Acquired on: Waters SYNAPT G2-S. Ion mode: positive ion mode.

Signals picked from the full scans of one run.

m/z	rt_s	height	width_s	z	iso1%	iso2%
264.037	137	2.4e3	7	-	-	-
259.078	138	3.9e3	7	1	10	-
174.148	139	2.7e3	10	1	16	-
218.076	139	1.9e3	18	-	-	-
266.135	140	2.7e3	20	1	21	-
234.049	140	1.7e3	20	-	-	-
250.023	140	1.7e3	19	-	-	-
834.235	141	2.7e3	11	1	52	-
180.087	141	2.2e3	9	1	15	-
309.047	141	1.8e3	7	1	15	-
139.050	142	2.0e3	7	-	-	-
230.138	144	3.2e3	17	1	18	-
103.054	144	2.9e3	21	-	-	-
268.094	144	2.0e3	16	-	-	-
761.216	144	1.8e3	44	-	-	-
131.049	145	3.1e3	22	1	16	-
266.018	145	2.5e3	24	1	17	-
250.044	145	2.4e3	23	-	-	-
281.992	145	2.2e3	24	-	-	-
252.120	146	6.9e3	15	1	13	-
200.127	147	2.9e3	6	-	-	-
278.136	147	2.4e3	15	-	-	-
269.992	148	1.9e3	14	-	-	-
130.123	149	4.7e3	7	1	7	-
246.050	149	2.9e3	8	1	13	10
112.112	149	2.2e3	7	-	-	-
262.023	149	2.2e3	8	1	11	20
230.076	149	2.0e3	9	-	-	-
310.161	149	1.8e3	28	-	-	-
165.102	150	5.4e4	7	1	9	1
137.071	151	2.3e3	7	1	9	-
270.169	151	2.2e3	11	1	18	-
362.369	151	1.9e3	38	-	-	-
254.018	151	1.8e3	14	-	-	-
297.057	153	4.3e3	5	-	-	-
275.109	153	4.1e3	6	1	10	-
336.069	153	3.6e3	5	1	11	10
313.031	153	3.1e3	5	-	-	-
686.200	156	3.1e3	39	-	-	-
112.051	157	7.3e3	6	1	4	-
355.048	157	1.8e3	9	-	-	-
166.072	158	8.7e3	7	1	8	-
190.050	159	1.3e4	10	1	11	-
159.051	159	5.0e3	6	-	-	-
144.045	159	4.5e3	10	1	10	-
317.094	159	4.4e3	6	1	13	-
334.121	159	2.7e3	6	-	-	-
172.039	159	2.4e3	10	1	14	-
475.138	159	2.3e3	6	1	23	-
176.077	159	1.9e3	6	-	-	-
633.181	159	1.8e3	6	-	-	-
130.065	164	4.6e3	19	-	-	-
118.065	164	3.5e3	12	-	-	-
226.143	164	2.0e3	21	-	-	-
397.069	164	1.7e3	6	1	21	-
224.029	165	3.6e3	7	1	12	-
255.977	165	3.4e3	5	-	-	-
240.003	165	3.2e3	7	-	-	-
457.016	165	2.2e3	5	1	20	16
266.136	165	1.8e3	8	1	17	-
165.102	168	2.5e4	8	1	11	-
270.170	168	1.9e3	9	1	8	-
170.081	169	2.4e3	10	-	-	-
150.092	170	5.6e3	8	1	12	-
377.145	173	6.8e3	10	1	18	3
138.055	177	3.0e4	7	1	6	-
126.066	177	3.0e3	6	-	-	-
160.133	178	9.1e3	7	1	10	-
758.219	183	7.3e3	11	1	69	54
832.238	183	4.7e3	12	1	80	66
150.077	183	2.1e3	8	-	-	-
124.076	184	2.1e3	10	-	-	-
316.211	185	7.0e3	11	1	20	-
148.133	186	5.0e3	4	-	-	-
195.112	186	1.8e3	4	-	-	-
104.107	189	8.8e3	4	-	-	-
446.053	189	3.9e3	9	1	24	58
338.050	189	3.2e3	8	-	-	-
499.056	189	3.2e3	8	1	22	60
444.056	189	3.1e3	8	-	-	-
340.047	189	2.6e3	8	-	-	-
497.058	189	1.9e3	8	-	-	-
607.059	189	1.7e3	8	-	-	-
245.113	192	2.6e3	6	-	-	-
316.211	193	5.9e3	7	1	22	-
116.107	196	8.8e3	7	1	7	-
374.253	201	2.1e3	8	1	21	-
366.154	203	4.9e3	5	1	24	-
319.126	207	1.0e4	5	1	14	-
335.100	207	6.5e3	5	1	16	-
639.315	207	3.6e3	5	1	43	9
279.133	207	2.8e3	6	1	17	-
175.123	207	2.2e3	7	1	10	-
259.096	207	2.1e3	6	1	21	-
190.045	207	1.7e3	5	-	-	-
237.123	207	1.7e3	8	1	21	-
194.103	213	3.2e3	6	-	-	-
486.501	213	2.7e3	61	1	42	9
362.368	213	2.0e3	61	1	13	-
515.536	215	2.0e3	59	-	-	-
148.133	216	5.0e3	9	1	10	-
243.101	217	7.3e3	5	1	15	4
436.158	217	6.0e3	10	1	22	-
383.111	217	3.8e3	7	1	23	-
457.088	217	3.8e3	9	1	21	7
441.114	217	2.1e3	7	1	19	-
283.110	217	1.8e3	8	1	12	-
308.103	217	1.7e3	6	-	-	-
273.047	221	5.9e3	6	1	7	7
257.074	221	5.3e3	5	1	7	-
514.532	221	4.2e3	63	-	-	-
104.107	224	8.6e3	9	1	8	-
458.470	224	4.0e3	61	-	-	-
447.091	228	3.2e3	9	1	27	-
271.059	228	2.9e3	9	1	18	-
110.060	230	1.4e4	7	1	8	-
126.091	231	2.6e3	5	1	9	-
116.107	231	2.3e3	7	1	11	-
176.164	231	2.0e3	4	-	-	-
382.243	232	7.3e3	6	1	20	-
267.058	232	2.4e3	5	-	-	-
209.055	233	2.0e3	5	-	-	-
306.964	235	1.8e3	5	-	-	-
280.164	235	1.7e3	6	1	14	-
158.117	236	6.4e5	6	1	7	-
180.099	236	1.8e4	7	1	9	-
181.086	236	3.4e3	6	1	8	-
237.148	236	2.4e3	7	1	15	-
196.073	237	1.7e4	6	1	9	8
150.077	238	1.1e4	5	1	7	-
282.119	238	1.0e4	5	1	15	-
132.102	238	4.4e3	5	1	8	-
257.080	238	2.5e3	6	1	20	-
137.071	244	8.4e3	5	-	-	-
126.091	245	1.8e4	5	1	7	-
206.044	245	2.8e3	7	1	12	-
299.054	246	2.0e3	4	-	-	-
132.102	248	8.0e3	5	1	8	-
176.164	250	4.1e3	5	1	10	-
144.102	251	1.0e6	6	1	6	-
182.057	251	4.5e4	6	1	7	7
166.084	251	3.7e4	6	1	6	1
287.195	251	1.2e4	4	1	15	-
309.177	252	1.3e4	5	1	16	-
325.151	252	2.2e3	5	-	-	-
285.075	254	4.0e3	4	-	-	-
283.162	254	3.5e3	3	1	9	-
461.106	254	2.7e3	4	-	-	-
118.086	256	1.5e5	4	1	5	-
156.042	256	8.5e3	7	1	7	7
257.146	256	4.2e3	4	-	-	-
255.064	257	2.1e4	5	-	-	-
431.095	257	2.0e4	5	1	21	-
137.071	258	1.2e5	5	1	6	-
275.091	258	1.8e3	5	-	-	-
239.138	260	1.7e3	5	1	15	-
179.004	262	4.9e3	5	-	-	-
140.071	263	7.9e4	4	1	6	1
172.097	263	2.1e3	4	-	-	-
254.160	263	1.7e3	4	-	-	-
202.118	264	7.0e3	10	1	10	-
132.102	265	4.2e4	4	1	6	-
220.117	265	6.4e3	4	1	11	-
218.138	265	4.5e3	4	-	-	-
148.097	265	4.1e3	3	1	4	-
242.099	265	3.2e3	4	-	-	-
181.060	265	2.8e3	13	-	-	-
114.091	265	2.4e3	4	-	-	-
202.107	265	2.2e3	4	-	-	-
758.218	266	3.0e3	19	1	67	66
142.123	267	2.0e4	4	1	8	-
158.117	267	2.7e3	18	1	13	-
304.299	268	8.0e3	28	-	-	-
431.095	268	3.2e3	5	1	28	-
255.064	268	2.5e3	6	-	-	-
832.237	268	2.1e3	21	-	-	-
230.186	270	3.3e3	4	-	-	-
346.221	270	2.5e3	6	-	-	-
109.076	271	8.5e3	4	1	6	-
126.103	271	4.2e3	4	1	8	-
305.302	271	2.0e3	24	-	-	-
186.112	272	3.4e3	4	-	-	-
439.264	273	4.0e3	9	1	13	-
138.055	277	2.3e5	5	1	6	-
160.037	277	3.7e3	6	-	-	-
116.047	277	2.6e3	5	-	-	-
176.010	279	1.9e4	4	1	7	8
132.021	279	8.9e3	4	1	7	7
122.071	279	4.3e3	4	-	-	-
144.048	279	3.9e3	4	-	-	-
265.112	279	2.3e3	4	-	-	-
666.758	281	3.1e3	9	1	11	55
610.848	281	3.0e3	9	1	16	44
316.919	281	2.8e3	5	-	-	-
602.777	281	1.8e3	7	-	-	-
414.895	281	1.8e3	10	-	-	-
764.733	282	3.0e3	8	1	15	67
528.846	284	2.5e5	5	1	7	40
626.822	284	2.2e5	5	1	9	48
332.893	284	2.1e5	6	1	4	23
